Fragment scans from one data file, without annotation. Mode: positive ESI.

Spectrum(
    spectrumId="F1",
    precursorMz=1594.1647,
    mz_array=[184.0741,185.0773,758.5700,760.5854,780.5561,781.1951,782.5701,786.6021,808.5867,810.5994],
    intensity_array=[100.00,3.74,1.32,2.51,1.39,1.20,3.81,2.47,2.47,1.79]
)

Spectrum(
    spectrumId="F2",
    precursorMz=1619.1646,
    mz_array=[89.0604,184.0741,185.0773,707.1765,758.5700,760.5854,780.5561,781.1951,782.5701,786.6021,808.5867,810.5994],
    intensity_array=[1.26,100.00,3.74,2.17,1.32,2.50,1.39,1.19,3.72,2.47,2.47,1.82]
)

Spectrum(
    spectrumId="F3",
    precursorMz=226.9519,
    mz_array=[184.0742,185.0774],
    intensity_array=[100.00,3.78]
)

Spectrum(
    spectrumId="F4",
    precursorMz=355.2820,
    mz_array=[184.0742,185.0774],
    intensity_array=[100.00,3.78]
)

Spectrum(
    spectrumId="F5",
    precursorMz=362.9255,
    mz_array=[55.0552,73.0475,87.0450,95.0862,98.9621,117.0913,158.9651,165.0917,277.2172,282.0535,341.0233,355.0720],
    intensity_array=[5.73,100.00,16.46,84.38,11.96,8.06,80.91,7.42,16.33,6.08,7.65,47.46]
)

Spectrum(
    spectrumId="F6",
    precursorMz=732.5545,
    mz_array=[184.0741,185.0773],
    intensity_array=[100.00,3.78]
)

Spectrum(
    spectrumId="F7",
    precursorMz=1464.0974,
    mz_array=[86.0972,146.9828,339.2907,758.5711,760.5859,768.5869,780.5557,784.5812,786.6022,804.5556,806.5702,808.5864,810.6003,834.6023],
    intensity_array=[36.16,24.77,11.90,46.19,100.00,14.18,50.68,10.63,58.59,14.47,11.52,68.36,67.29,10.73]
)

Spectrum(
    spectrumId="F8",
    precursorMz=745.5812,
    mz_array=[57.0707,89.0604,102.1284,184.0741,185.0773,707.1765],
    intensity_array=[1.42,1.27,3.63,100.00,3.78,2.20]
)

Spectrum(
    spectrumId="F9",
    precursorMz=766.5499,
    mz_array=[102.1284,184.0741,185.0773,753.5032,758.5700,760.5854],
    intensity_array=[3.63,100.00,3.78,1.28,1.34,2.53]
)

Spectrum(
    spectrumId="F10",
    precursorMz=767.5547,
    mz_array=[184.0741,185.0773,707.1765,758.5700,760.5854],
    intensity_array=[100.00,3.74,1.95,1.32,2.50]
)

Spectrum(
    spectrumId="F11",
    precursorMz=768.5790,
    mz_array=[89.0604,184.0741,185.0773],
    intensity_array=[1.26,100.00,3.74]
)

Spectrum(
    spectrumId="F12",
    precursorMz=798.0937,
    mz_array=[184.0741,185.0773,707.1765,758.5700,760.5854,780.5561,781.1951,782.5701,786.6021],
    intensity_array=[100.00,3.78,1.97,1.34,1.72,1.40,1.21,3.76,2.49]
)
